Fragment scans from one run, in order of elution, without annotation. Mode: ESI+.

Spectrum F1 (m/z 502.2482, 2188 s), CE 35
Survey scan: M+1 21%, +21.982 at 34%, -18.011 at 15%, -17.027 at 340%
x=484.036 y=999
x=338.253 y=464
x=427.282 y=463
x=302.243 y=390
x=373.227 y=342
x=472.379 y=341
x=467.297 y=305
x=474.281 y=275
x=441.180 y=265
x=320.813 y=235
x=492.536 y=214
x=429.369 y=201
x=335.185 y=199
x=322.961 y=193

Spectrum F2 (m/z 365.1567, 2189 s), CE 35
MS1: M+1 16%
x=347.136 y=999
x=233.167 y=831
x=249.122 y=533
x=215.227 y=440
x=275.048 y=353
x=244.146 y=325
x=293.322 y=206

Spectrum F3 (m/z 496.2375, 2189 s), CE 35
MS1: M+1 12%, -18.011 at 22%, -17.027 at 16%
x=335.292 y=999
x=479.369 y=582
x=478.410 y=262
x=429.482 y=181
x=486.851 y=179
x=423.197 y=94
x=461.116 y=73
x=334.085 y=67
x=185.233 y=66
x=452.176 y=57
x=455.124 y=52
x=145.116 y=47
x=378.067 y=42
x=346.987 y=37

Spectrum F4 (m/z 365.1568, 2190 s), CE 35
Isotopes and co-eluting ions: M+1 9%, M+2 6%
x=321.210 y=999
x=347.241 y=661
x=346.393 y=599
x=301.119 y=384
x=291.165 y=376
x=319.093 y=305
x=300.095 y=294
x=203.020 y=269
x=263.062 y=205
x=247.238 y=165
x=311.226 y=152
x=337.304 y=151
x=335.043 y=138
x=277.277 y=127

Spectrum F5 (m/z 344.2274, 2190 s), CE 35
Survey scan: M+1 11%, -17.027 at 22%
x=328.224 y=999
x=327.067 y=135

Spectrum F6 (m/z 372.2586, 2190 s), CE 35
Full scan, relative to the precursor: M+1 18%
x=327.200 y=999

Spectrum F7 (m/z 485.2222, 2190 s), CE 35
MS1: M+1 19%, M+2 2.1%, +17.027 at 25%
x=468.366 y=999
x=467.758 y=954
x=357.270 y=485
x=339.116 y=427
x=151.947 y=396
x=442.406 y=277
x=331.099 y=176
x=426.908 y=155
x=353.992 y=146
x=440.152 y=141
x=169.854 y=125
x=373.405 y=113
x=321.178 y=91
x=399.313 y=87

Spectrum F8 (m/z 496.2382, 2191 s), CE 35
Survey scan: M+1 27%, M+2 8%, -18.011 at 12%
x=335.164 y=999
x=478.254 y=343
x=448.166 y=150
x=185.064 y=149
x=333.415 y=108
x=368.325 y=96
x=319.178 y=95
x=460.398 y=86
x=347.034 y=78
x=316.243 y=75
x=451.255 y=69
x=479.249 y=63
x=461.069 y=60
x=334.334 y=42

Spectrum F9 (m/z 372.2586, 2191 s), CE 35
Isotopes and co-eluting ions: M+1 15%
x=327.167 y=999

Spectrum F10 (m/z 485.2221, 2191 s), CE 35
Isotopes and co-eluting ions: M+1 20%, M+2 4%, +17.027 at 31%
x=468.333 y=999
x=339.292 y=206
x=321.179 y=195
x=357.202 y=148
x=476.991 y=93
x=331.011 y=73
x=324.065 y=72
x=169.907 y=69
x=151.818 y=61
x=335.326 y=58
x=411.474 y=58
x=404.762 y=56
x=308.042 y=56
x=470.679 y=56

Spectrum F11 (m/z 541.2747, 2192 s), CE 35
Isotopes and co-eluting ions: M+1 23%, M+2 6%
x=160.939 y=999
x=523.312 y=928
x=379.136 y=668
x=460.810 y=232
x=363.316 y=212
x=361.362 y=202
x=402.440 y=176
x=505.393 y=161
x=497.027 y=135
x=371.188 y=125
x=275.073 y=106
x=476.062 y=89
x=483.863 y=88
x=509.323 y=74

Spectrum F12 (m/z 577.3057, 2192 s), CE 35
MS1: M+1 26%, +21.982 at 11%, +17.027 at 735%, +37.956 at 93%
x=559.160 y=999
x=401.056 y=562
x=533.303 y=511
x=397.234 y=432
x=415.110 y=277
x=387.095 y=235
x=239.145 y=228
x=476.563 y=216
x=234.870 y=213
x=517.948 y=210
x=349.347 y=188
x=541.385 y=168
x=510.313 y=162
x=550.498 y=144

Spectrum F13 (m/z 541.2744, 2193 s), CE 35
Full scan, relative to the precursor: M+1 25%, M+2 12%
x=161.040 y=999
x=523.289 y=787
x=365.211 y=281
x=420.277 y=239
x=505.187 y=225
x=524.057 y=216
x=345.661 y=194
x=363.112 y=192
x=509.595 y=192
x=497.298 y=177
x=379.056 y=176
x=411.129 y=173
x=494.983 y=170
x=349.148 y=155

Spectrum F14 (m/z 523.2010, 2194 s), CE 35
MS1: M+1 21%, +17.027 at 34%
x=347.215 y=999
x=505.374 y=128
x=487.126 y=118
x=506.025 y=106
x=479.238 y=85
x=391.278 y=78
x=369.128 y=75
x=495.339 y=51
x=474.388 y=48
x=463.330 y=46
x=514.898 y=43
x=448.495 y=40
x=442.966 y=36
x=241.853 y=34

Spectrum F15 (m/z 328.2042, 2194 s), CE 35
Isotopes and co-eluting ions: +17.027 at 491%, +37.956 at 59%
x=132.992 y=999
x=134.041 y=762
x=178.047 y=382
x=221.957 y=290
x=284.227 y=279
x=240.172 y=278
x=176.963 y=270
x=310.178 y=181
x=221.034 y=158
x=239.152 y=109
x=266.022 y=83
x=283.278 y=61
x=164.087 y=52
x=269.010 y=34

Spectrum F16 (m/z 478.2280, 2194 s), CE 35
x=299.120 y=999
x=298.103 y=989
x=297.130 y=707
x=316.169 y=74
x=263.164 y=60
x=460.244 y=40

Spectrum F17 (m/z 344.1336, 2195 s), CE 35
x=327.149 y=999
x=165.065 y=40

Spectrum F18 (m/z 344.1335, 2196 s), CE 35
x=327.154 y=999
x=164.985 y=76
x=147.013 y=53

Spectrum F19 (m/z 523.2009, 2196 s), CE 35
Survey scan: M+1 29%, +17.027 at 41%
x=347.238 y=999
x=505.270 y=268
x=377.888 y=195
x=513.747 y=125
x=480.947 y=115
x=392.132 y=109
x=409.206 y=88
x=475.057 y=84
x=348.975 y=73
x=504.329 y=73
x=361.407 y=64
x=305.340 y=63
x=229.222 y=59
x=372.281 y=57

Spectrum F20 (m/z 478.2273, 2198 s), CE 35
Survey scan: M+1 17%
x=298.090 y=999
x=297.124 y=608
x=299.212 y=377
x=263.046 y=310
x=316.199 y=183
x=442.912 y=109
x=425.085 y=64
x=281.119 y=55
x=442.137 y=51
x=460.243 y=47
x=424.343 y=31

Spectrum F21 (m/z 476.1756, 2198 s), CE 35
x=297.075 y=999

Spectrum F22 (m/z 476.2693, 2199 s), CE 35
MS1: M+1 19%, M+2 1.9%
x=297.136 y=999
x=279.031 y=39

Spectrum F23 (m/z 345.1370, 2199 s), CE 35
x=327.187 y=999
x=164.956 y=968
x=147.007 y=591
x=165.965 y=201
x=309.022 y=151
x=180.029 y=117
x=147.951 y=113
x=181.988 y=80
x=328.257 y=76
x=310.113 y=48
x=308.349 y=31

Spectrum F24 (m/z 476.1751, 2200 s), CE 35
x=297.175 y=999
x=279.029 y=36
x=147.033 y=34

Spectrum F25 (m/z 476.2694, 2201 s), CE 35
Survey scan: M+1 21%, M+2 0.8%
x=297.092 y=999
x=279.057 y=41
x=147.036 y=31

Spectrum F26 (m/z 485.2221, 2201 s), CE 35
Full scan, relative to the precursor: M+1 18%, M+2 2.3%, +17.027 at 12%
x=338.752 y=999
x=321.044 y=965
x=146.944 y=709
x=467.144 y=667
x=163.005 y=355
x=304.789 y=253
x=353.269 y=237
x=323.143 y=220
x=223.202 y=151
x=191.097 y=129
x=466.078 y=122
x=221.972 y=113
x=309.262 y=99
x=245.109 y=89

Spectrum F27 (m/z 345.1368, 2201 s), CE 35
x=164.906 y=999
x=165.943 y=982
x=147.008 y=700
x=147.917 y=554
x=327.212 y=486
x=328.184 y=389
x=309.968 y=256
x=182.973 y=138
x=180.031 y=125
x=181.931 y=115
x=308.955 y=112
x=181.021 y=79

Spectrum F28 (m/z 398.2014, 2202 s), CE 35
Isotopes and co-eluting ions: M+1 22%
x=380.193 y=999
x=219.178 y=681
x=294.906 y=494
x=352.159 y=374
x=229.105 y=357
x=283.133 y=302
x=297.786 y=288
x=369.319 y=279
x=371.249 y=255
x=174.981 y=185
x=200.985 y=166
x=349.877 y=157
x=285.202 y=155
x=194.088 y=151

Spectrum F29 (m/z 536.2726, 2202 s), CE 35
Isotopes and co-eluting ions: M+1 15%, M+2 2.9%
x=482.913 y=999
x=321.170 y=940
x=338.820 y=60
x=500.327 y=55
x=501.087 y=34

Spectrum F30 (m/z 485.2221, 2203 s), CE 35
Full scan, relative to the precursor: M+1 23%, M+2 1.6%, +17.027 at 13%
x=338.934 y=999
x=321.004 y=684
x=147.008 y=503
x=467.257 y=340
x=323.014 y=328
x=320.374 y=285
x=304.954 y=204
x=353.105 y=201
x=468.245 y=200
x=162.879 y=169
x=223.113 y=146
x=473.524 y=145
x=335.121 y=112
x=338.221 y=111

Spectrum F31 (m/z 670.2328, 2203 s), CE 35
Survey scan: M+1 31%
x=490.322 y=999
x=489.373 y=369
x=442.179 y=169
x=652.396 y=168
x=642.785 y=140
x=491.336 y=134
x=651.367 y=96
x=645.662 y=85
x=447.346 y=85
x=638.889 y=74
x=402.345 y=67
x=507.386 y=65
x=508.302 y=64
x=626.229 y=63

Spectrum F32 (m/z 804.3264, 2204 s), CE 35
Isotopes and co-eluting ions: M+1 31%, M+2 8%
x=480.070 y=999
x=691.511 y=435
x=642.280 y=422
x=470.195 y=359
x=479.252 y=329
x=786.177 y=291
x=317.044 y=282
x=466.057 y=241
x=462.140 y=178
x=303.072 y=138
x=768.546 y=132
x=675.722 y=127
x=671.706 y=127
x=767.620 y=124

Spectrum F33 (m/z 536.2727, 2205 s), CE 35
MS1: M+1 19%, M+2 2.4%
x=321.046 y=999
x=483.030 y=817
x=482.299 y=128
x=500.814 y=74
x=338.825 y=57
x=233.065 y=31

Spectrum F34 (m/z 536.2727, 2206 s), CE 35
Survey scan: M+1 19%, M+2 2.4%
x=483.975 y=999
x=322.097 y=844
x=320.990 y=420
x=483.109 y=318
x=501.544 y=204
x=338.956 y=43
x=519.322 y=39
x=233.015 y=36
x=339.973 y=35

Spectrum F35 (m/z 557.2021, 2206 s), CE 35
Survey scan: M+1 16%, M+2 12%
x=539.212 y=999
x=395.207 y=126
x=521.256 y=53

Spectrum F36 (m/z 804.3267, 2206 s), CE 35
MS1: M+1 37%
x=479.083 y=999
x=643.322 y=871
x=624.670 y=536
x=786.698 y=476
x=628.792 y=424
x=642.262 y=420
x=318.331 y=258
x=648.646 y=237
x=785.717 y=237
x=772.180 y=207
x=302.932 y=201
x=768.059 y=201
x=622.369 y=195
x=283.184 y=191

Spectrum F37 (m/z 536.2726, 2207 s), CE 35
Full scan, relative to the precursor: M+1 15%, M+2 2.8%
x=483.986 y=999
x=322.109 y=961
x=321.053 y=407
x=483.348 y=405
x=501.515 y=167
x=233.251 y=50
x=502.273 y=46
x=519.369 y=42
x=500.406 y=31

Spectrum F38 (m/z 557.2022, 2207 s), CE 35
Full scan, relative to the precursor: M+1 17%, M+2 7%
x=539.234 y=999
x=395.230 y=86
x=521.322 y=77
x=540.298 y=54
x=394.349 y=49

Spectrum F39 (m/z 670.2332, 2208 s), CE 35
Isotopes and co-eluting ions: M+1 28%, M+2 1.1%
x=627.241 y=999
x=653.238 y=604
x=490.551 y=561
x=491.356 y=454
x=509.367 y=293
x=635.184 y=259
x=495.228 y=246
x=625.660 y=222
x=465.316 y=209
x=609.250 y=207
x=347.240 y=198
x=496.352 y=182
x=640.271 y=180
x=585.450 y=171

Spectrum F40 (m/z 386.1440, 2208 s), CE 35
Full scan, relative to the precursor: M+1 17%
x=368.306 y=999
x=224.067 y=347
x=355.055 y=252
x=253.236 y=224
x=261.895 y=190
x=255.306 y=168
x=298.236 y=158
x=369.258 y=133
x=340.230 y=119
x=268.009 y=117
x=367.357 y=112
x=341.176 y=101
x=323.071 y=99
x=158.022 y=97

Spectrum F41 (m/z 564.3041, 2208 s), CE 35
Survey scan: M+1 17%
x=321.044 y=999
x=482.935 y=195
x=232.901 y=86
x=189.061 y=37

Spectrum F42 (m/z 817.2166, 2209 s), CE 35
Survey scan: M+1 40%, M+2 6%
x=287.062 y=999

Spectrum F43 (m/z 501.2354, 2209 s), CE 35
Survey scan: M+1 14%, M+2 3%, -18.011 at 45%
x=483.297 y=999
x=335.285 y=709
x=320.969 y=354
x=414.411 y=299
x=287.142 y=284
x=367.046 y=233
x=405.987 y=231
x=337.161 y=227
x=235.037 y=219
x=465.381 y=205
x=443.164 y=190
x=455.933 y=177
x=369.246 y=169
x=339.092 y=148

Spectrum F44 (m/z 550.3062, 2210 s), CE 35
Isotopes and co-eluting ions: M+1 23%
x=371.140 y=999
x=297.162 y=77
x=321.133 y=38

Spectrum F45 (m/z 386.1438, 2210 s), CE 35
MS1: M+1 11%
x=368.087 y=999
x=261.008 y=591
x=377.307 y=503
x=257.155 y=468
x=356.102 y=410
x=223.226 y=355
x=340.733 y=355
x=220.079 y=332
x=169.010 y=283
x=261.710 y=229
x=172.052 y=223
x=253.025 y=190
x=220.765 y=175
x=238.797 y=163

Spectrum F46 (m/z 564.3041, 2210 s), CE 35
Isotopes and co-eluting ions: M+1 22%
x=321.031 y=999
x=482.904 y=193
x=233.054 y=96
x=189.045 y=45
x=190.930 y=30

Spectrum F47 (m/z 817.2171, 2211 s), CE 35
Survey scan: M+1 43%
x=287.040 y=999

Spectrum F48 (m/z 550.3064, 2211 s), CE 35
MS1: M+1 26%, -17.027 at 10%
x=371.144 y=999
x=297.068 y=80

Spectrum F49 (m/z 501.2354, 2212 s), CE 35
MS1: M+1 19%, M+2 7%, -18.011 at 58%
x=483.238 y=999
x=253.166 y=422
x=409.055 y=361
x=313.307 y=333
x=335.322 y=299
x=339.060 y=243
x=321.164 y=238
x=399.651 y=228
x=370.904 y=227
x=323.241 y=185
x=403.441 y=157
x=484.395 y=136
x=365.691 y=135
x=369.222 y=134

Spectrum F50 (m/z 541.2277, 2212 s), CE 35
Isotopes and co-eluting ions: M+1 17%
x=523.268 y=999
x=505.283 y=340
x=379.206 y=256
x=524.360 y=139
x=361.188 y=137
x=506.292 y=46

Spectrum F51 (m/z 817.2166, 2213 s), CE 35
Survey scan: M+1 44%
x=287.075 y=999
x=288.070 y=477

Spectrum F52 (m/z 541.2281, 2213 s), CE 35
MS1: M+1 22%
x=523.291 y=999
x=505.277 y=362
x=379.187 y=278
x=361.262 y=157
x=524.253 y=130
x=506.296 y=61
x=380.251 y=31

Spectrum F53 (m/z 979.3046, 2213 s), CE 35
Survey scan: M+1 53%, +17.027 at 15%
x=823.557 y=999
x=287.182 y=508
x=502.857 y=150
x=961.247 y=127
x=951.427 y=126

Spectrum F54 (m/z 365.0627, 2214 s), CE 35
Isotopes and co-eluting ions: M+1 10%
x=200.992 y=999
x=347.174 y=664
x=306.163 y=495
x=203.065 y=420
x=305.366 y=399
x=307.203 y=388
x=346.222 y=371
x=319.309 y=160
x=264.322 y=147
x=290.121 y=131
x=218.803 y=122
x=184.997 y=112
x=244.918 y=98
x=289.149 y=91

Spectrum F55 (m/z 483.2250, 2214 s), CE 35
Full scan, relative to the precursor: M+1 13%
x=321.158 y=999
x=465.275 y=462
x=353.179 y=141
x=351.214 y=95
x=320.005 y=83
x=447.156 y=74
x=303.338 y=72
x=439.139 y=67
x=349.217 y=63
x=319.168 y=63
x=354.265 y=61
x=285.185 y=60
x=144.925 y=50
x=409.933 y=48

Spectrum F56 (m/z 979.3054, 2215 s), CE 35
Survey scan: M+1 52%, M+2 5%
x=847.226 y=999
x=287.239 y=462
x=863.186 y=349

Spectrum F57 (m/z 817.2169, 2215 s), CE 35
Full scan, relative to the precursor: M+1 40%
x=287.026 y=999
x=288.022 y=559

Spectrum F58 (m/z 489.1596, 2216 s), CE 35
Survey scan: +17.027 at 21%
x=471.077 y=999
x=334.959 y=340
x=327.252 y=295
x=357.263 y=290
x=453.265 y=283
x=313.278 y=179
x=345.266 y=173
x=454.322 y=171
x=445.258 y=147
x=342.287 y=140
x=309.204 y=125
x=191.169 y=105
x=308.091 y=98
x=336.988 y=98

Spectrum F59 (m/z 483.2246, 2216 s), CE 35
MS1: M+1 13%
x=321.238 y=999
x=465.200 y=583
x=353.218 y=170
x=303.061 y=76
x=447.072 y=75
x=189.105 y=65
x=374.283 y=59
x=233.143 y=59
x=435.044 y=51
x=352.403 y=51
x=317.815 y=48
x=393.486 y=46
x=319.069 y=45
x=333.225 y=40

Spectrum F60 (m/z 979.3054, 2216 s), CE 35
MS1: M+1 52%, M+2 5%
x=287.133 y=999
x=833.394 y=424
x=832.355 y=401
x=594.179 y=395
x=776.496 y=355
x=493.338 y=317
x=503.206 y=298

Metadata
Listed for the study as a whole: Petroselinum crispum, blank sample
Acquired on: LTQ-FT (Thermo Fisher Scientific)
Sample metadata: treatment: greenhouse grown; cultivar: Paramount; organism: Petroselinum crispum; tissue: shoot
Data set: LC-MS analysis of parsley
Repository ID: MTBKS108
